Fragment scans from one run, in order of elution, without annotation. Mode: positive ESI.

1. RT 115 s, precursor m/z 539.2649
mz        I
89.061    2.3
116.987   2.1
133.084   2.5
147.062   2.0
173.974   2.6
291.874   1.9
313.193   2.1
355.213   2.3
377.168   1.8
381.385   3.0
402.114   2.1
403.121   1.8
481.267   15.7
482.262   2.4
483.275   2.3
514.165   2.7
523.258   1.8
539.266   100.0

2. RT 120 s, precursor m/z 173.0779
mz        I
84.960    100.0
120.981   17.3
143.998   12.0
145.077   11.6
148.975   8.5
154.099   11.6
161.982   8.5
166.984   8.8
173.077   47.2

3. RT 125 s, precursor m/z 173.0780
mz        I
84.958    77.7
96.937    16.4
99.080    9.9
102.970   20.2
104.076   12.0
120.968   10.6
128.023   12.3
136.114   11.3
136.930   20.2
143.991   11.3
149.938   12.3
150.011   36.6
151.963   9.9
154.936   11.6
156.980   8.9
162.011   27.4
167.019   9.6
173.079   100.0

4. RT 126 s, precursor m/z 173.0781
mz        I
84.957    28.4
87.044    8.0
102.972   22.0
130.092   6.8
132.000   6.6
143.994   8.2
150.015   5.5
155.981   4.1
166.986   9.1
173.075   100.0

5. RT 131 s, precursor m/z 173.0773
mz        I
84.960    100.0
102.968   9.4
104.010   13.5
107.957   14.8
114.098   10.8
118.919   12.1
122.017   9.0
131.928   27.3
134.938   14.4
137.060   13.5
148.974   17.9
162.012   15.2
163.028   16.1
173.074   42.6

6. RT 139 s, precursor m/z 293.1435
mz        I
83.084    4.8
89.061    9.5
150.066   5.2
160.027   5.3
161.067   11.6
163.029   11.2
164.071   5.5
181.041   15.1
206.815   5.5
207.052   14.1
218.091   5.5
227.104   7.4
233.019   5.3
233.068   15.5
249.068   4.8
249.120   10.3
251.078   16.8
293.143   100.0

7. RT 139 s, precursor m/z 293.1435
mz        I
87.041    4.2
122.044   3.4
161.065   3.4
163.028   9.0
181.038   5.7
182.070   3.4
183.077   3.4
196.088   4.2
207.053   36.6
225.061   7.2
227.107   4.6
249.115   4.1
251.080   18.2
252.017   4.8
253.075   3.6
277.093   8.6
289.919   3.4
293.143   100.0

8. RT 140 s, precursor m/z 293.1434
mz        I
102.069   3.7
145.016   8.9
161.013   5.3
161.065   7.3
163.028   19.1
181.039   8.2
183.042   3.5
183.075   5.2
189.049   5.0
207.054   34.3
221.040   3.6
233.068   5.6
249.115   5.6
251.080   18.9
252.088   8.8
271.126   10.5
277.094   13.2
293.143   100.0

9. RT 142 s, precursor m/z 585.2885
mz        I
525.287   15.4
526.291   4.7
583.295   100.0
585.287   61.9

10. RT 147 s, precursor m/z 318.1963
mz        I
80.054    17.9
87.044    3.4
89.060    100.0
90.061    4.3
102.067   17.1
107.069   4.1
124.080   26.1
130.097   3.4
131.070   4.4
133.085   77.6
134.090   11.2
146.093   5.1
151.090   3.6
155.100   19.2
164.107   7.1
177.112   21.2
221.141   3.9
239.146   3.9

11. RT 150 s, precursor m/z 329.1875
mz        I
89.059    100.0
95.046    8.7
107.064   6.5
116.990   6.1
133.085   65.3
144.078   42.9
157.193   6.1
166.089   30.8
175.093   6.2
177.109   11.3
188.102   13.0
193.063   7.1
221.139   6.6
239.153   16.5
281.167   6.8
283.176   20.3
309.194   9.5
327.148   10.0

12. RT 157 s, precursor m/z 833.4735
mz        I
89.059    1.8
133.088   1.4
149.098   1.2
177.112   1.5
178.116   1.1
195.101   1.3
243.120   1.1
277.148   0.9
287.005   1.0
333.209   1.0
373.184   1.1
451.195   1.0
808.009   1.3
812.483   1.8
813.483   1.6
829.520   2.6
831.413   1.0
833.472   100.0

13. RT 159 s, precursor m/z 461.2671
mz        I
87.042    19.4
89.059    82.3
90.063    6.6
102.068   15.1
107.071   7.8
124.080   7.3
131.072   3.5
133.086   100.0
144.077   38.8
155.097   5.6
166.090   32.9
175.094   5.1
177.112   53.6
178.117   3.3
188.104   12.5
210.117   8.9
221.139   17.7
393.212   3.4

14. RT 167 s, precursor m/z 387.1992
mz        I
89.059    2.1
129.073   1.8
131.068   1.9
133.060   1.4
133.085   2.6
143.092   1.7
146.062   1.5
147.113   1.6
164.066   1.6
175.128   2.8
179.074   1.4
241.159   1.9
257.105   1.5
261.026   1.5
295.094   1.4
381.177   1.4
385.221   1.5
387.199   100.0

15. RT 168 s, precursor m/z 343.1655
mz        I
79.056    3.8
119.082   2.7
136.080   3.9
139.111   3.5
149.935   2.9
174.076   3.2
209.120   3.7
234.101   2.9
252.096   2.9
259.172   3.5
281.132   6.1
292.962   3.2
307.046   2.9
328.156   2.9
341.109   3.6
341.154   10.4
341.282   2.7
343.168   100.0

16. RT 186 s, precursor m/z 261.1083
mz        I
88.074    13.5
89.080    5.3
97.063    5.8
117.072   4.8
120.066   5.1
131.059   5.9
171.014   5.9
200.099   4.4
213.984   3.9
214.210   7.6
229.156   7.1
242.215   7.2
261.110   100.0

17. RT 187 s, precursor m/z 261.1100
mz        I
81.071    8.8
85.101    4.8
88.075    5.3
105.069   7.3
109.102   7.0
188.140   8.8
214.215   13.0
242.204   5.3
243.108   5.3
259.111   12.8
261.111   100.0

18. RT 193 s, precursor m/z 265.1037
mz        I
98.973    7.3
101.061   4.1
121.099   9.7
126.061   6.1
132.022   8.2
135.117   6.5
146.056   10.9
155.063   9.4
208.088   5.3
263.152   4.1
265.105   100.0

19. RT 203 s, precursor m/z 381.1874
mz        I
81.071    13.7
87.041    9.3
91.052    6.1
93.072    9.0
119.088   17.1
120.079   6.7
135.080   6.9
135.121   6.5
143.037   6.1
149.133   8.2
189.121   8.6
261.148   9.1
319.147   10.3
321.162   28.2
322.170   13.3
354.221   7.6
379.169   13.7
381.189   100.0

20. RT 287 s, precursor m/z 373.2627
mz        I
79.056    5.1
81.072    6.0
85.102    3.6
95.084    7.6
97.064    7.0
98.096    5.5
107.091   3.7
109.066   13.6
121.101   4.9
123.114   4.1
131.085   4.1
158.082   3.7
227.201   100.0
228.202   14.2
326.306   4.4
327.314   5.0
355.265   7.6
373.263   36.4

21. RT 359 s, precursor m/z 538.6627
mz        I
81.105    11.3
87.081    10.8
89.098    65.1
90.104    5.6
95.127    7.9
103.083   10.4
107.132   7.3
109.146   5.1
133.142   78.3
134.147   13.0
177.189   35.9
221.233   8.5
283.295   30.0
287.269   22.9
521.629   100.0
522.631   22.3
523.633   4.9
538.664   35.1

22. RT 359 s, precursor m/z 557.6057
mz        I
87.077    0.5
89.098    0.6
135.180   0.6
175.222   1.0
251.191   0.5
261.247   1.2
275.231   2.5
319.273   7.3
320.278   0.8
499.576   3.0
500.581   0.7
513.573   1.0
554.592   1.2
557.606   100.0

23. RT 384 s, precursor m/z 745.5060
mz        I
89.059    1.5
133.085   2.8
171.141   2.8
177.110   1.7
227.200   4.2
228.205   2.1
311.293   49.9
312.297   22.0
313.298   1.3
681.519   2.1
682.517   2.4
742.557   2.5
743.494   1.7
745.506   100.0

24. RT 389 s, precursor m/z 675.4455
mz        I
171.138   87.5
172.142   4.3
199.169   2.8
227.201   100.0
228.204   6.4
673.448   15.9
675.447   15.3

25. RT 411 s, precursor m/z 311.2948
mz        I
81.071    1.9
83.086    0.6
84.079    0.6
85.102    0.9
97.100    1.5
99.115    1.2
100.074   0.7
109.102   1.4
114.092   1.5
123.120   1.6
124.075   0.6
135.115   0.8
195.964   0.7
223.209   0.6
240.226   0.7
268.305   1.5
275.273   1.5
311.294   100.0

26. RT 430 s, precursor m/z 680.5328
mz        I
171.138   89.3
172.142   7.0
199.169   46.3
200.172   6.3
227.201   45.9
228.203   6.0
255.232   100.0
256.236   15.1
339.327   2.2
457.279   2.1
538.521   3.0
541.373   2.1
680.534   52.1

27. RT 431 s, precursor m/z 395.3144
mz        I
94.058    6.5
119.078   4.8
123.116   4.1
149.130   4.8
173.098   4.6
179.174   6.9
225.157   5.3
237.134   5.8
273.187   5.5
308.236   5.6
313.223   5.1
322.128   4.6
343.185   6.0
373.053   6.7
377.276   4.4
379.380   5.1
393.312   19.6
395.315   100.0

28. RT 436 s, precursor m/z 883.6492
mz        I
199.169   12.2
227.200   100.0
228.203   12.8
255.231   11.5
256.234   2.4
359.278   2.6

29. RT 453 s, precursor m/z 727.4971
mz        I
81.069    1.5
109.099   1.5
227.199   6.4
228.204   2.5
311.293   2.3
312.304   1.8
319.136   3.3
413.249   1.4
427.434   1.4
443.297   1.4
473.262   1.7
501.304   22.4
502.309   4.4
529.329   1.9
723.541   1.8
724.540   2.0
725.513   2.0
727.497   100.0

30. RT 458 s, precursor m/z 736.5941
mz        I
89.060    2.6
93.071    0.9
95.084    1.6
133.085   0.9
171.137   2.2
177.112   1.4
199.167   1.2
200.167   0.9
227.200   43.6
228.204   7.7
255.231   2.1
283.262   2.8
311.295   2.7
367.360   12.2
368.359   2.2
736.596   100.0

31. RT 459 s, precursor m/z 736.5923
mz        I
117.089   0.9
133.083   1.0
143.107   3.8
144.106   1.2
171.140   1.5
199.170   1.1
227.200   34.4
228.201   5.3
255.231   4.0
256.236   0.8
271.228   0.8
283.263   2.1
311.295   3.4
312.296   1.3
367.357   4.4
368.358   1.8
733.487   1.1
736.593   100.0

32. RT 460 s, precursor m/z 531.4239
mz        I
111.119   2.4
137.132   2.3
158.097   2.5
171.136   80.2
172.142   9.6
179.180   2.1
199.168   12.9
227.202   11.4
228.206   3.9
255.232   100.0
256.167   2.1
256.235   20.0
257.234   2.7

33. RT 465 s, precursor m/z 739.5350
mz        I
89.061    1.1
117.090   0.7
171.137   1.5
173.150   0.8
177.160   0.7
199.170   0.9
227.203   1.7
228.195   1.0
247.115   0.6
299.063   0.7
308.295   0.7
309.278   1.3
310.283   1.8
313.275   0.7
529.308   0.8
595.421   0.7
736.449   0.8
739.532   100.0

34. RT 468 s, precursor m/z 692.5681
mz        I
143.108   5.2
171.139   2.5
199.169   1.3
200.168   1.9
227.200   42.7
228.204   6.4
229.162   1.4
229.202   1.6
283.265   3.8
311.300   3.3
326.316   1.8
414.302   4.5
415.303   1.5
534.527   1.5
552.540   6.1
689.468   2.1
689.965   1.5
692.568   100.0

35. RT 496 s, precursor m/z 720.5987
mz        I
105.066   0.9
159.126   0.9
171.137   1.9
186.043   0.9
199.179   1.7
227.201   22.3
228.202   3.7
232.168   1.0
255.231   23.4
283.266   2.2
308.295   1.0
308.319   1.2
309.281   5.1
311.300   1.3
393.393   0.9
395.384   2.2
483.331   0.9
720.599   100.0

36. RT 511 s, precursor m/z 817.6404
mz        I
227.200   100.0
228.203   13.7
309.279   81.2
310.283   15.2
311.289   5.2
813.606   26.8
814.607   19.5
815.613   6.6

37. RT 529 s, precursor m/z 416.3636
mz        I
95.086    3.2
111.118   2.2
119.087   2.1
122.072   3.2
123.079   5.1
135.083   4.9
150.069   11.4
151.075   100.0
152.080   10.1
177.089   10.5
191.106   16.6
192.113   2.4
205.122   8.4
219.137   4.1
341.288   3.0
416.366   97.9

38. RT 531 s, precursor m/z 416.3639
mz        I
95.086    4.0
122.073   4.7
123.080   7.4
135.079   2.8
149.098   3.4
150.068   13.9
151.075   100.0
152.080   13.6
159.081   2.4
165.091   2.8
177.090   9.0
191.107   15.8
205.121   4.2
416.364   86.7

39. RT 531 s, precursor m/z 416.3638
mz        I
76.040    3.2
95.086    3.3
122.072   5.3
123.081   9.8
135.080   2.4
150.067   12.1
151.075   98.2
152.080   11.9
163.111   2.7
176.083   2.0
177.089   9.0
191.105   19.0
205.121   9.5
416.364   100.0

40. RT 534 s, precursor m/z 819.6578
mz        I
227.200   45.3
228.203   6.5
255.232   99.7
256.235   15.6
283.263   100.0
284.266   17.6
311.294   44.3
312.297   9.8

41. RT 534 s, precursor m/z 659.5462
mz        I
199.168   2.8
227.200   98.3
228.205   7.0
255.231   57.3
256.234   7.3
283.263   100.0
284.267   18.5
311.295   4.5
355.264   2.1

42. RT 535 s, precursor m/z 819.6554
mz        I
227.200   66.7
228.204   10.8
255.232   100.0
256.235   15.6
283.263   98.2
284.267   19.2
311.295   67.2
312.298   14.0
313.302   2.0

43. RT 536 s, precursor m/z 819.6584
mz        I
227.201   100.0
228.204   13.5
255.232   76.1
256.236   12.1
283.264   75.3
284.268   12.6
311.295   86.1
312.298   18.1

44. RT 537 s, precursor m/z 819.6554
mz        I
227.201   100.0
228.204   13.5
255.231   44.0
256.235   6.5
283.263   41.5
284.268   6.6
311.295   96.5
312.298   18.8
313.301   2.7

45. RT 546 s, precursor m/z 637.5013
mz        I
121.098   7.0
227.202   9.2
252.268   11.1
264.269   70.8
282.283   5.3
309.276   11.4
311.296   20.1
355.266   6.1
357.277   21.3
358.279   6.4
590.598   7.6
602.591   13.5
603.593   8.7
620.600   28.3
621.597   6.3
622.603   5.6
634.577   7.5
637.502   100.0

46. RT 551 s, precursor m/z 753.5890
mz        I
227.199   1.4
255.233   0.9
256.236   0.9
309.282   0.7
750.639   0.8
753.588   100.0

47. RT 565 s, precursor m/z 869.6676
mz        I
255.229   1.1
283.266   6.2
284.269   1.9
309.280   1.1
433.239   1.1
445.205   1.1
459.219   2.5
460.227   1.7
461.232   2.3
505.230   1.7
533.257   4.3
534.265   1.9
592.268   3.7
593.277   9.8
594.281   2.8
865.716   2.4
866.720   1.2
869.671   100.0

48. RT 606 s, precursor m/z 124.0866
mz        I
123.092   13.3
123.965   5.1
124.086   100.0

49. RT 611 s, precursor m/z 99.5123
mz        I
88.002    13.3
92.948    6.7
96.011    19.0
97.010    100.0

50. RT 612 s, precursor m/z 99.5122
mz        I
74.938    8.3
87.006    4.9
88.003    17.7
90.947    6.2
96.010    12.1
97.009    100.0
98.008    11.8

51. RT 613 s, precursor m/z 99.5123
mz        I
74.937    12.1
76.933    15.9
78.000    11.8
79.994    8.9
87.004    51.5
88.004    48.8
89.002    7.5
90.948    6.4
93.000    11.4
96.011    53.3
96.953    6.1
97.009    100.0
97.094    3.6
98.011    8.0

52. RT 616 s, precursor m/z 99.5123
mz        I
78.000    2.9
87.005    77.6
88.004    24.6
96.009    96.8
97.009    100.0
97.030    13.6

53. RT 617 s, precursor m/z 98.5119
mz        I
77.999    11.8
86.007    23.1
87.004    58.6
90.949    11.3
95.011    3.3
96.009    100.0

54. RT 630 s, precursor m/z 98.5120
mz        I
87.005    100.0
89.938    12.3
90.947    13.0
95.011    24.5
96.009    78.3

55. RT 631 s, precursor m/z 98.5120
mz        I
78.001    17.2
86.005    28.3
87.005    77.3
90.948    27.8
95.996    39.4
96.011    100.0
96.115    8.1

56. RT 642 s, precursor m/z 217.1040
mz        I
84.960    14.8
132.958   14.8
132.991   15.7
165.952   12.7
169.946   16.6
175.980   10.9
192.991   12.7
203.911   9.6
205.915   14.4
213.949   28.0
217.104   100.0

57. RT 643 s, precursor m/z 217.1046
mz        I
85.943    5.6
111.866   6.7
111.987   9.9
113.966   10.8
117.970   8.2
133.975   8.2
140.982   7.9
149.959   7.3
174.955   10.5
190.894   4.1
192.965   10.8
193.189   7.6
194.997   12.0
195.895   7.0
203.934   7.6
208.881   7.6
217.103   100.0

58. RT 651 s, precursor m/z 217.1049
mz        I
133.966   13.9
159.964   11.4
178.975   15.7
184.963   12.8
192.957   8.2
198.901   12.1
200.853   8.5
212.934   11.0
214.900   8.9
217.103   100.0

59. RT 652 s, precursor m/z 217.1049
mz        I
96.089    13.5
113.964   11.8
114.969   8.0
131.949   13.9
140.985   9.4
146.900   11.5
151.931   4.9
161.947   10.8
166.947   10.1
167.049   11.8
171.918   7.3
193.891   9.0
202.935   10.8
212.949   12.5
217.106   100.0

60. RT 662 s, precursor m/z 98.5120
mz        I
86.006    7.4
87.005    41.3
87.050    3.0
95.013    6.8
95.056    9.3
95.132    5.7
95.957    4.2
96.009    100.0
96.054    7.4

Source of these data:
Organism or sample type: Homo sapiens
Acquired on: maXis
Method: maXis QTOF LC-MS
Dataset: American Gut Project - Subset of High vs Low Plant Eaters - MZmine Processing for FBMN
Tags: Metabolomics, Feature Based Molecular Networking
